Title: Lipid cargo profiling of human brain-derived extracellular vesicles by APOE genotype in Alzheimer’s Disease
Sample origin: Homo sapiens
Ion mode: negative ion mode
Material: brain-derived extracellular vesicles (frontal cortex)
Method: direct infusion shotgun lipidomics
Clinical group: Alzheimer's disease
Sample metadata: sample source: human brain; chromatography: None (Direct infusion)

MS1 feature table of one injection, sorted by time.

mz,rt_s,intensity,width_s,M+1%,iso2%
792.554,87,1.2e5,3,-,-
850.557,87,9.4e4,7,-,-
914.639,87,9.3e4,4,-,-
860.539,87,9.2e4,8,-,-
556.304,87,9.0e4,5,-,-
844.535,87,9.0e4,12,-,-
818.582,87,7.8e4,14,-,-
976.930,87,6.4e4,6,-,-
846.659,87,6.4e4,12,-,-
592.363,87,6.3e4,3,-,-
954.843,87,5.3e4,5,-,-
640.949,87,5.3e4,7,-,-
856.932,87,4.9e4,5,-,-
792.937,87,1.6e5,3,-,-
675.942,87,1.1e5,6,-,-
670.592,87,1.1e5,9,-,-
670.943,87,7.0e4,11,-,-
790.940,87,5.4e4,5,-,-
739.510,88,1.4e5,3,-,-
911.566,88,1.3e5,3,-,-
901.546,88,1.3e5,4,-,-
711.479,88,1.3e5,9,79,-
876.671,88,1.3e5,5,-,-
867.596,88,1.2e5,7,-,-
749.533,88,1.2e5,12,-,-
719.488,88,8.7e4,10,-,-
740.445,88,7.1e4,6,-,-
710.471,88,6.8e4,5,-,-
900.526,88,6.8e4,3,-,-
610.452,88,6.4e4,6,-,-
763.511,88,6.3e4,2,-,-
669.579,88,5.7e4,7,-,-
768.958,88,5.3e4,19,-,-
837.582,90,1.4e5,4,-,-
850.636,90,1.3e5,10,-,-
745.559,90,1.3e5,13,-,-
818.549,90,1.3e5,4,-,-
823.566,90,8.0e4,12,-,-
571.497,90,7.2e4,9,-,-
804.956,90,7.0e4,6,-,-
567.951,90,6.9e4,10,-,-
770.937,90,8.2e4,25,-,-
620.946,90,7.4e4,8,-,-
870.929,90,6.0e4,4,-,-
821.857,90,5.7e4,4,-,-
988.845,90,4.8e4,4,-,-
786.567,91,1.2e5,4,-,-
892.931,92,1.7e5,4,-,-
736.506,92,1.6e5,13,-,-
655.508,92,1.5e5,10,53,-
845.567,92,1.5e5,13,-,-
728.562,92,1.5e5,3,-,-
575.482,92,1.4e5,15,-,-
585.522,92,1.4e5,10,-,-
841.580,92,1.3e5,4,-,-
778.517,92,1.3e5,10,-,-
817.504,92,1.3e5,3,-,-
890.603,92,1.2e5,8,-,-
752.501,92,1.1e5,20,-,-
821.631,92,1.1e5,13,-,-
795.572,92,1.0e5,10,-,-
835.568,92,1.0e5,8,-,-
849.662,92,1.0e5,14,-,-
976.931,92,9.3e4,4,-,-
602.529,92,9.2e4,9,-,-
593.451,92,8.9e4,2,-,-
725.477,92,8.9e4,19,-,-
889.578,92,8.6e4,5,-,-
660.554,92,8.3e4,4,-,-
876.652,92,8.1e4,3,-,-
804.938,92,8.0e4,20,-,-
634.948,92,7.8e4,4,-,-
830.549,92,7.5e4,3,-,-
886.924,92,7.4e4,5,-,-
740.011,92,7.2e4,2,-,-
622.372,92,7.2e4,6,-,-
904.950,92,6.0e4,4,-,-
840.533,92,1.5e5,10,-,-
659.539,92,1.3e5,4,-,-
859.934,92,1.1e5,4,-,-
721.504,92,1.0e5,13,-,-
799.565,92,1.0e5,8,-,-
704.945,92,1.0e5,29,-,-
768.958,92,6.1e4,6,-,-
588.956,92,5.7e4,5,-,-
558.333,94,1.6e5,7,-,-
739.510,94,1.6e5,6,-,-
932.524,94,1.4e5,7,-,-
708.438,94,1.3e5,7,-,-
865.574,94,1.3e5,8,-,-
783.467,94,1.2e5,7,-,-
697.610,94,1.2e5,13,-,-
801.548,94,1.2e5,9,-,-
770.506,94,1.0e5,12,-,-
630.207,94,9.6e4,9,-,-
843.596,94,9.0e4,8,-,-
719.488,94,8.4e4,16,-,-
740.445,94,7.9e4,6,-,-
926.934,94,1.7e5,14,-,-
847.554,94,1.6e5,5,-,-
759.941,94,1.6e5,7,-,-
901.546,94,1.6e5,9,61,-
625.945,94,1.6e5,7,-,-
942.810,94,1.5e5,9,49,-
860.943,94,1.5e5,14,-,-
809.518,94,1.4e5,9,-,-
792.554,94,1.4e5,9,-,-
874.609,94,1.3e5,9,-,-
850.554,94,1.3e5,8,-,-
754.539,94,1.3e5,14,-,-
770.953,94,1.2e5,13,-,-
882.514,94,1.2e5,7,-,-
856.537,94,1.2e5,13,-,-
688.951,94,1.2e5,9,-,-
624.954,94,1.2e5,7,-,-
723.981,94,1.2e5,10,-,-
777.565,94,1.2e5,13,-,-
762.507,94,1.1e5,13,-,-
793.559,94,1.1e5,10,-,-
714.499,94,1.1e5,8,-,-
960.936,94,1.1e5,13,-,-
830.519,94,1.0e5,4,-,-
803.522,94,9.9e4,10,-,-
654.560,94,9.8e4,12,-,-
808.511,94,9.6e4,10,-,-
674.485,94,9.1e4,18,-,-
858.624,94,9.1e4,13,-,-
832.514,94,9.0e4,12,-,-
699.981,94,9.0e4,7,-,-
752.558,94,8.4e4,5,-,-
793.438,94,8.1e4,6,-,-
720.860,94,8.1e4,8,-,-
922.658,94,8.0e4,5,-,-
578.275,94,8.0e4,5,-,-
900.527,94,7.5e4,12,-,-
686.270,94,7.3e4,23,-,-
655.334,94,6.9e4,12,-,-
892.645,94,6.7e4,5,-,-
729.564,94,6.4e4,10,-,-
754.516,95,1.1e5,8,-,-
930.636,95,1.1e5,10,-,-
584.952,95,1.1e5,8,-,-
806.533,95,1.0e5,8,-,-
805.503,95,9.3e4,11,-,-
872.675,95,8.9e4,6,-,-
764.560,95,8.5e4,12,-,-
594.380,95,6.6e4,4,-,-
797.533,96,1.7e5,8,55,-
673.482,96,1.7e5,6,-,-
825.580,96,1.7e5,4,-,-
672.271,96,1.7e5,13,-,-
825.933,96,1.7e5,8,83,-
659.551,96,1.7e5,13,-,-
817.536,96,1.7e5,5,-,-
640.347,96,1.6e5,7,-,-
865.655,96,1.6e5,6,-,-
762.566,96,1.5e5,13,-,-
911.565,96,1.5e5,6,-,-
586.315,96,1.5e5,7,-,-
748.501,96,1.5e5,9,-,-
841.581,96,1.5e5,5,-,-
803.564,96,1.4e5,9,-,-
764.522,96,1.4e5,7,-,-
739.004,96,1.4e5,9,52,-
898.509,96,1.4e5,5,-,-
668.576,96,1.4e5,13,55,-
630.496,96,1.3e5,13,-,-
711.479,96,1.3e5,7,106,-
842.593,96,1.3e5,11,-,-
705.435,96,1.3e5,13,-,-
743.487,96,1.3e5,9,-,-
850.524,96,1.3e5,5,-,-
736.487,96,1.3e5,7,-,-
887.611,96,1.2e5,8,-,-
807.552,96,1.2e5,13,-,-
804.517,96,1.2e5,9,-,-
934.539,96,1.2e5,9,-,-
862.609,96,1.2e5,13,-,-
917.541,96,1.2e5,17,-,-
821.536,96,1.2e5,7,-,-
900.625,96,1.2e5,6,-,-
580.326,96,1.2e5,6,-,-
778.539,96,1.2e5,7,-,-
861.663,96,1.2e5,7,-,-
558.284,96,1.2e5,8,-,-
690.946,96,1.1e5,8,-,-
760.949,96,1.1e5,14,-,-
636.352,96,1.1e5,10,-,-
657.579,96,1.1e5,20,-,-
827.494,96,1.1e5,6,-,-
865.503,96,1.1e5,6,-,-
881.520,96,1.1e5,9,-,-
614.528,96,1.0e5,13,-,-
751.529,96,1.0e5,8,67,-
710.623,96,1.0e5,14,-,-
653.385,96,1.0e5,9,-,-
784.510,96,1.0e5,10,-,-
772.550,96,9.9e4,7,-,-
627.476,96,9.7e4,8,-,-
808.527,96,9.7e4,16,-,-
